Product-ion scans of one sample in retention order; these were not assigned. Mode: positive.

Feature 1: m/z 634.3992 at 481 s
634.3938 <100>
631.3815 <6>
481.2678 <5>
312.2966 <6>
311.3054 <19>
284.2708 <11>
283.2696 <34>
133.0858 <7>

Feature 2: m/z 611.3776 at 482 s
611.3752 <100>
609.3593 <3>
608.3600 <4>
508.9264 <2>
312.2904 <2>
311.2980 <10>
284.2711 <5>
283.2677 <22>
133.0871 <2>
89.0607 <2>

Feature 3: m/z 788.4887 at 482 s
788.4899 <100>
786.4758 <6>
785.9736 <9>
785.4838 <8>
312.3011 <12>
311.2986 <42>
283.1794 <3>
177.1145 <7>
133.0875 <15>
89.0563 <3>

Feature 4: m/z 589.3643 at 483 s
589.3649 <100>
587.3683 <1>
586.3398 <1>
311.2975 <3>
285.2747 <1>
284.2724 <5>
283.2678 <24>
133.0900 <1>
111.0448 <1>
89.0589 <1>

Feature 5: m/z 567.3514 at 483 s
567.3509 <100>
564.8425 <1>
564.3359 <1>
437.2452 <1>
311.2957 <3>
284.2697 <3>
283.2676 <20>
177.1146 <1>
133.0889 <2>
89.0607 <1>

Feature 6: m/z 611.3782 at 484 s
611.3779 <100>
609.3578 <6>
608.3658 <4>
312.3037 <3>
311.2990 <19>
309.2840 <5>
284.2702 <7>
283.2670 <26>
133.0874 <5>
89.0624 <4>

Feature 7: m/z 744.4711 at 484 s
744.4649 <100>
741.9590 <8>
741.4589 <6>
604.5545 <7>
603.5392 <17>
312.3040 <16>
311.3004 <55>
177.1152 <6>
133.0877 <9>
89.0618 <5>

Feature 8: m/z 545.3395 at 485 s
545.3387 <100>
543.3365 <1>
542.8290 <1>
542.3341 <2>
311.2965 <1>
284.2701 <5>
283.2689 <29>
133.0882 <1>
111.0475 <2>
89.0599 <2>

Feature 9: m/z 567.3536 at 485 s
567.3526 <100>
564.8470 <1>
564.3502 <1>
391.2055 <1>
311.2975 <2>
285.2738 <1>
284.2700 <4>
283.2692 <21>
133.0888 <2>
87.0464 <1>

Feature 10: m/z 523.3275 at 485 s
523.3263 <100>
521.3085 <2>
520.8151 <2>
520.3052 <3>
285.2724 <2>
284.2718 <13>
283.2689 <39>
133.0859 <2>
89.0628 <2>
87.0458 <2>

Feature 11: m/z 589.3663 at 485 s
589.3658 <100>
524.3305 <3>
311.3006 <9>
309.2828 <7>
284.2701 <5>
283.2679 <39>
89.0624 <6>

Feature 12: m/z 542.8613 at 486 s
311.3049 <8>
287.1501 <4>
284.2704 <17>
283.2686 <100>
133.0912 <6>
89.0616 <3>

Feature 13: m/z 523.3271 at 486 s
523.3266 <100>
521.3217 <2>
520.8196 <1>
520.3193 <3>
520.2587 <1>
285.2827 <1>
284.2715 <6>
283.2690 <30>
133.0889 <3>
89.0605 <2>

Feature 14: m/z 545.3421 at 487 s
545.3419 <100>
542.8339 <2>
542.3327 <2>
479.2663 <1>
391.2018 <2>
311.3017 <2>
309.2891 <2>
284.2705 <6>
283.2693 <31>
133.0865 <2>

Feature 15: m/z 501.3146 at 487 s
501.3145 <100>
499.3018 <3>
498.8057 <3>
498.3018 <5>
285.2770 <2>
284.2739 <8>
283.2698 <51>
204.0867 <2>
89.0675 <3>

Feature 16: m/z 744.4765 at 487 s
744.4700 <100>
741.9688 <7>
741.4639 <10>
604.5463 <7>
603.5470 <12>
312.3047 <14>
311.3011 <57>
177.1141 <5>
133.0872 <12>
89.0624 <5>

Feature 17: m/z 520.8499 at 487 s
519.2709 <16>
284.2738 <25>
283.2697 <100>

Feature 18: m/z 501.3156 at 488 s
501.3138 <100>
499.3120 <2>
498.8004 <2>
498.3033 <4>
284.2741 <12>
283.2693 <56>
195.0681 <2>
133.0912 <3>
89.0623 <2>

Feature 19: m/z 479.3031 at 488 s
479.3032 <80>
477.2836 <6>
476.2957 <10>
364.1822 <8>
308.1184 <8>
284.2726 <13>
283.2693 <100>
251.0551 <6>
100.0505 <6>
89.0605 <6>

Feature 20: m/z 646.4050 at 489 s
646.4034 <100>
643.9023 <1>
643.3999 <2>
525.2797 <1>
523.2764 <1>
311.3034 <5>
310.2896 <6>
309.2857 <20>
133.0912 <2>
89.0661 <1>

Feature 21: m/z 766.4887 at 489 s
766.4838 <100>
764.4821 <4>
763.9785 <7>
763.4766 <9>
437.2466 <3>
312.3049 <12>
311.3032 <76>
177.1159 <4>
133.0877 <12>
89.0602 <4>

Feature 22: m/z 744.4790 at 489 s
744.4713 <100>
742.4656 <6>
741.9656 <8>
741.4619 <9>
604.5530 <6>
603.5454 <13>
312.3066 <19>
311.3020 <65>
177.1165 <5>
133.0891 <9>

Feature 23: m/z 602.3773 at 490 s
602.3752 <100>
599.3691 <1>
565.2976 <1>
463.3924 <1>
391.2044 <1>
311.2992 <3>
310.2891 <6>
309.2849 <22>
133.0881 <2>
89.0623 <1>

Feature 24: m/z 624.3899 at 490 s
624.3894 <15>
622.0412 <100>
558.0283 <4>
540.0165 <11>
477.9997 <4>
476.0009 <2>
309.2855 <2>

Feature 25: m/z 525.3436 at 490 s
525.3433 <100>
523.8306 <8>
523.3357 <9>
522.6072 <2>
333.1902 <2>
311.3015 <3>
284.2735 <10>
283.2702 <23>
89.0596 <2>

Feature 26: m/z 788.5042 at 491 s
788.4966 <100>
786.5057 <3>
785.9905 <6>
785.4834 <5>
700.4449 <2>
312.3047 <18>
311.3015 <63>
177.1173 <5>
133.0895 <9>
89.0620 <5>

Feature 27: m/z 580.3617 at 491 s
580.3618 <100>
577.8817 <1>
577.3510 <3>
349.1887 <1>
311.2950 <1>
310.2874 <4>
309.2862 <22>
133.0888 <2>
99.0451 <1>
89.0618 <2>

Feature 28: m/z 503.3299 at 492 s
503.3271 <100>
501.8200 <3>
501.3155 <12>
500.3768 <6>
500.3208 <5>
284.2707 <8>
283.2688 <33>
217.1080 <3>
89.0613 <3>

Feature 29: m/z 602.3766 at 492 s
602.3752 <100>
599.3689 <2>
311.2934 <2>
310.2886 <4>
309.2861 <19>
133.0894 <1>
121.1048 <1>
89.0600 <2>

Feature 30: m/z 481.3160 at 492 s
481.3163 <100>
479.7904 <4>
479.2948 <4>
284.2714 <16>
283.2690 <47>
152.0656 <4>

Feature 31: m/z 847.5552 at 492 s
847.5558 <100>
845.5318 <1>
788.4959 <1>
766.9798 <1>
312.3070 <1>
311.2994 <4>
309.2821 <1>
285.2764 <1>
284.2738 <3>
283.2687 <8>

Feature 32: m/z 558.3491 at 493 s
558.3489 <100>
555.8399 <1>
555.3433 <2>
311.2985 <3>
310.2904 <3>
309.2844 <28>
133.0873 <1>
111.0459 <1>
99.0471 <1>
89.0622 <1>

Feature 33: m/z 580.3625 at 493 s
580.3628 <100>
577.8620 <1>
577.6870 <2>
577.3530 <3>
437.2420 <1>
391.2066 <1>
311.2968 <2>
310.2898 <5>
309.2857 <26>
133.0869 <3>

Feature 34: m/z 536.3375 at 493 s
536.3351 <100>
533.8261 <2>
533.3282 <3>
311.2921 <1>
310.2891 <8>
309.2866 <34>
309.2444 <2>
135.1186 <1>
133.0895 <2>
109.1026 <1>

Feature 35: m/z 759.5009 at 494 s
759.5006 <100>
739.4340 <1>
723.4614 <1>
722.4648 <1>
700.9446 <1>
700.4487 <3>
312.3059 <2>
311.3016 <8>
283.2692 <2>
133.0882 <2>

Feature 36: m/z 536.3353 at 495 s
536.3347 <100>
533.3230 <2>
497.2806 <2>
311.2884 <2>
310.2891 <7>
309.2849 <42>
133.0891 <3>
121.1016 <2>
99.0469 <2>
89.0616 <2>

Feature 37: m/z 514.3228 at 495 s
514.3221 <100>
512.3115 <3>
511.8154 <3>
311.2955 <3>
310.2899 <12>
309.2857 <59>
181.0540 <3>
135.1196 <3>
99.0439 <3>

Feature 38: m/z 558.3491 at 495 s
558.3473 <100>
555.3373 <3>
311.3014 <3>
310.2874 <11>
309.2864 <59>
133.0900 <5>
109.1075 <2>

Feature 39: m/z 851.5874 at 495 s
851.5854 <100>
850.0308 <1>
849.5647 <1>
848.5547 <3>
847.5488 <1>
766.4931 <1>
722.9487 <1>
309.2843 <1>
284.2729 <3>
283.2680 <4>

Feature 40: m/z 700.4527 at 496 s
700.4435 <100>
697.9351 <8>
697.4267 <5>
659.3058 <8>
312.3042 <14>
311.3007 <73>
283.2745 <4>
184.0801 <5>
133.0897 <8>
89.0633 <6>

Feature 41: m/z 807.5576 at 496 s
807.5587 <100>
805.5542 <1>
804.5270 <2>
803.5291 <1>
311.2978 <1>
309.2866 <1>
285.2822 <1>
284.2738 <2>
283.2693 <3>
133.0911 <1>

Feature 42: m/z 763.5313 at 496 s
763.5316 <100>
761.5172 <3>
761.1356 <1>
760.5020 <2>
312.3071 <1>
311.3012 <4>
285.2761 <1>
284.2755 <1>
283.2693 <2>
133.0881 <1>

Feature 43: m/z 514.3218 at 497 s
514.3188 <100>
310.2829 <16>
309.2837 <97>
160.0483 <5>
133.0911 <8>
109.1042 <6>

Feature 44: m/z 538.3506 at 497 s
538.3493 <100>
536.8340 <16>
536.3326 <22>
535.8395 <2>
535.3379 <5>
498.2874 <2>
310.2884 <6>
309.2852 <33>
188.1118 <2>
144.0787 <2>

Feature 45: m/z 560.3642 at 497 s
560.3642 <100>
558.8494 <28>
558.3488 <46>
311.3031 <7>
310.2852 <5>
309.2847 <18>
283.2693 <3>
177.1150 <2>
133.0811 <3>

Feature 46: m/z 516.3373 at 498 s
516.3363 <100>
514.8220 <7>
514.3235 <13>
513.3230 <2>
349.1917 <3>
311.3030 <2>
310.2867 <10>
309.2835 <35>
133.0885 <3>
89.0611 <2>

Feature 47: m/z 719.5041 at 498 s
719.5053 <100>
717.4869 <4>
716.4379 <2>
579.5372 <1>
578.5304 <7>
577.5314 <16>
311.3016 <4>
309.2858 <1>
284.2725 <1>
283.2663 <1>

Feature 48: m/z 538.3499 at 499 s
538.3491 <100>
536.8349 <28>
536.3351 <46>
535.8413 <3>
497.2878 <7>
310.2896 <8>
309.2851 <24>
177.1158 <3>

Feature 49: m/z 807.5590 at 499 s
807.5580 <100>
805.5333 <9>
804.5315 <11>
803.5055 <7>
310.2845 <5>
309.2859 <26>
284.2713 <3>
283.2765 <3>
133.0858 <3>

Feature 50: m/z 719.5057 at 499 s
719.5048 <100>
717.4863 <4>
716.7750 <2>
716.4525 <2>
579.5352 <2>
578.5330 <8>
577.5300 <19>
311.3003 <3>
284.2740 <2>
239.2426 <2>

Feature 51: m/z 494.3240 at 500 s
494.3246 <100>
492.8099 <8>
492.3116 <10>
491.3107 <8>
363.1691 <6>
310.2902 <9>
309.2852 <35>

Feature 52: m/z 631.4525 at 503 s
631.4504 <100>
629.4364 <37>
629.3712 <3>
628.4185 <3>
331.2205 <5>
313.2063 <2>
311.3003 <6>
309.2839 <4>
284.2665 <2>
199.1399 <3>

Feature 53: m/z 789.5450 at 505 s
789.5497 <100>
787.5223 <4>
786.5147 <10>
785.9958 <4>
785.5175 <3>
309.2878 <4>
283.2723 <3>
199.1364 <2>

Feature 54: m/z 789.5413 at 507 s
789.5461 <100>
787.5375 <9>
787.4887 <5>
786.5250 <15>
785.5128 <6>
310.2885 <5>
309.2853 <13>

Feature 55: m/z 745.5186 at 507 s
745.5201 <100>
742.4914 <6>
605.5516 <7>
604.5491 <23>
603.5443 <57>
309.2905 <6>
308.3024 <5>
265.2580 <6>
135.1192 <3>

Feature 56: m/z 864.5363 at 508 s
864.5364 <100>
862.5671 <31>
861.5669 <38>
309.2843 <33>
297.2921 <7>
283.2693 <5>
199.1393 <10>

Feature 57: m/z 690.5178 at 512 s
688.4407 <5>
687.4703 <10>
551.5087 <22>
550.4996 <37>
549.4985 <100>
547.4811 <6>
313.2851 <6>
282.2906 <5>
239.2413 <5>

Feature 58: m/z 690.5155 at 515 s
552.5118 <4>
551.5046 <10>
550.4998 <35>
549.4943 <100>
549.4232 <6>
339.2903 <4>
311.2987 <6>
309.2861 <3>
184.0730 <3>
121.1020 <4>

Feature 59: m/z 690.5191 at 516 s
551.5110 <12>
550.4981 <49>
549.4974 <100>
311.3012 <5>
265.2536 <5>
237.2243 <5>
211.2110 <6>
184.0781 <5>
123.1198 <5>
95.0873 <5>

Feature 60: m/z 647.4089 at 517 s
647.4087 <100>
645.4698 <8>
312.3004 <4>
311.2981 <15>

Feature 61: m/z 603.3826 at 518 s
603.3793 <100>
601.4407 <3>
601.3808 <1>
312.3026 <4>
311.3015 <19>
133.0874 <2>

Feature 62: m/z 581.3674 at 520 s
581.3669 <100>
579.3654 <2>
312.3035 <7>
311.3000 <17>
311.2644 <1>

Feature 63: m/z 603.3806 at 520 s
603.3812 <100>
601.4427 <10>
313.3044 <1>
312.3060 <4>
311.2994 <19>

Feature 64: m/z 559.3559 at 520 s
559.3540 <100>
557.4086 <4>
313.3092 <1>
312.3039 <8>
311.2993 <21>
133.0904 <2>
89.0618 <1>

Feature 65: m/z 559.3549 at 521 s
559.3539 <100>
557.4117 <5>
556.3403 <1>
313.3040 <1>
312.3018 <5>
311.2996 <18>
184.8939 <1>
133.0850 <1>
89.0607 <1>

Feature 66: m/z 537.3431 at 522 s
537.3411 <100>
535.3301 <1>
313.3067 <1>
312.3035 <7>
311.3000 <28>
133.0870 <1>
99.0460 <2>
89.0613 <2>

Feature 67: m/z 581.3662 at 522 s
581.3670 <100>
579.3572 <4>
439.7323 <2>
377.2231 <1>
312.3047 <6>
311.2987 <22>
133.0862 <1>

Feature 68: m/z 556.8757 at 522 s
313.3024 <8>
312.3088 <22>
311.3003 <100>

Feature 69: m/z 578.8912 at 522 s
312.3045 <21>
311.2997 <100>

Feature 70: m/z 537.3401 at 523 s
537.3407 <100>
535.3285 <2>
313.2996 <1>
312.3041 <5>
312.2608 <1>
311.2996 <22>
133.0863 <2>

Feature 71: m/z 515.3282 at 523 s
515.3279 <100>
513.3864 <16>
312.3026 <10>
311.2996 <38>
155.0695 <2>
89.0631 <2>

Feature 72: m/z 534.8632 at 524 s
435.2289 <5>
312.3019 <22>
311.3008 <100>
133.0889 <8>
89.0618 <5>

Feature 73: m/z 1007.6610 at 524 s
1007.6640 <100>
1004.6921 <1>
312.3033 <3>
311.2994 <5>

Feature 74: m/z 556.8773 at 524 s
312.3055 <22>
311.2993 <100>

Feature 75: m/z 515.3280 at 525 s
515.3259 <100>
513.3789 <10>
513.3209 <2>
312.3058 <12>
311.2990 <54>
133.0884 <5>

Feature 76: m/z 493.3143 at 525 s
493.3133 <100>
491.3038 <7>
312.3029 <18>
311.2986 <94>
242.2895 <6>

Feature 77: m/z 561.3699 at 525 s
561.3710 <100>
559.8534 <11>
559.3578 <24>
312.3068 <4>
311.2991 <19>

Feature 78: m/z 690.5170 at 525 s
552.5098 <3>
551.5070 <12>
550.4970 <38>
549.4963 <100>
549.4003 <3>
282.2837 <4>
280.2649 <3>
239.2447 <3>
237.2281 <3>
109.1016 <3>

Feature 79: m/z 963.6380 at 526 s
963.6365 <100>
961.1053 <1>
959.6782 <1>
313.3125 <1>
312.3019 <2>
311.3009 <3>
309.2899 <1>
133.0875 <1>

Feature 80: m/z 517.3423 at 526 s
517.3425 <100>
515.8280 <15>
515.3265 <35>
377.2194 <2>
313.2990 <2>
312.3004 <8>
311.3013 <29>
133.0874 <3>
89.0611 <2>

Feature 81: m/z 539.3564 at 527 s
539.3568 <100>
537.8458 <8>
537.6226 <2>
537.3416 <19>
312.3037 <4>
311.2996 <19>
282.2866 <2>

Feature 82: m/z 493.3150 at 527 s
493.3165 <66>
312.2997 <18>
311.2999 <100>

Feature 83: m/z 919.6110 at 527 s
919.6100 <100>
312.3043 <1>
311.2992 <5>
309.2844 <1>

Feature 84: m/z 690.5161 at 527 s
552.5151 <3>
551.5064 <11>
550.5008 <39>
549.4968 <100>
265.2569 <3>
239.2426 <3>
237.2248 <3>
211.2078 <3>
123.1190 <4>
109.1040 <3>

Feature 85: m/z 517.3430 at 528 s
517.3423 <100>
515.8351 <2>
515.3280 <8>
312.3002 <6>
311.2982 <24>

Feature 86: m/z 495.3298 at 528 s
495.3294 <100>
493.8177 <9>
493.3129 <10>
312.2993 <12>
311.2979 <40>

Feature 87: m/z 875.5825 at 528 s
875.5832 <100>
312.3024 <2>
311.3008 <4>
309.2812 <1>
133.0872 <1>

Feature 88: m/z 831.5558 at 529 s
831.5558 <100>
312.3040 <1>
311.3009 <1>

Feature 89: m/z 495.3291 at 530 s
495.3294 <100>
493.3211 <5>
311.2999 <19>

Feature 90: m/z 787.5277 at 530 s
787.5294 <100>
549.5013 <1>
312.3009 <1>
311.2973 <1>
309.2815 <1>

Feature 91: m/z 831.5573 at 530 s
831.5557 <100>
829.0432 <1>
828.5096 <1>
313.3106 <1>
312.3083 <2>
311.3005 <8>

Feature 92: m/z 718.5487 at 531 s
579.5345 <6>
578.5284 <35>
577.5283 <100>
576.5201 <15>
575.5144 <33>
339.2951 <3>
313.2809 <4>
311.2993 <22>
265.2567 <6>
239.2414 <5>

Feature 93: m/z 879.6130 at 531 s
879.6142 <100>
877.5850 <1>
876.5809 <3>
875.5873 <2>
312.3025 <3>
311.2973 <3>
133.0877 <1>

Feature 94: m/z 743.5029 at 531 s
743.5024 <100>
740.5380 <2>
605.5472 <3>
604.5492 <12>
603.5465 <29>
599.5016 <1>
577.5262 <2>
339.2995 <3>
265.2577 <3>
135.1183 <1>

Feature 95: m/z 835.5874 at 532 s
835.5877 <100>
833.5657 <2>
832.5649 <3>
831.5553 <2>
313.3023 <1>
312.3029 <2>
311.3014 <2>
309.2821 <1>

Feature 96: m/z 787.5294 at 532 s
787.5285 <100>
549.4887 <2>
312.3032 <8>
311.2990 <37>
309.2843 <3>
184.0775 <2>
177.1134 <3>
133.0883 <3>

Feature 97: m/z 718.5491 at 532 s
579.5375 <8>
578.5326 <44>
577.5274 <100>
576.5161 <23>
575.5128 <43>
339.2953 <5>
311.2993 <11>
308.3010 <4>
265.2574 <9>
237.2253 <5>

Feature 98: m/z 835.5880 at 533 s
835.5870 <100>
833.5628 <1>
832.5546 <2>
831.5462 <1>
312.3033 <3>
311.3026 <2>

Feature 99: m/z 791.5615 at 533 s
791.5612 <100>
789.5464 <1>
788.5339 <3>
787.5259 <1>
312.3033 <2>
311.2974 <2>

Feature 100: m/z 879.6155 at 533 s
879.6125 <100>
877.5895 <3>
876.5901 <7>
875.5851 <4>
712.4956 <1>
312.2991 <3>
311.2967 <4>
133.0886 <1>

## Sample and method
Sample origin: Leptospira
Mass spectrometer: maXis
Study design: Three Leptospira strains were grown in two media, a minimal medium and a medium with vitamin B12, to compare their metabolite profiles. Blanks and standard mixes were run alongside the cultures.
Sample: strain: Paris; medium: medium with vitamin B12; method: C18 LC-MS/MS positive mode, maXis
Project: Leptospira-media-test
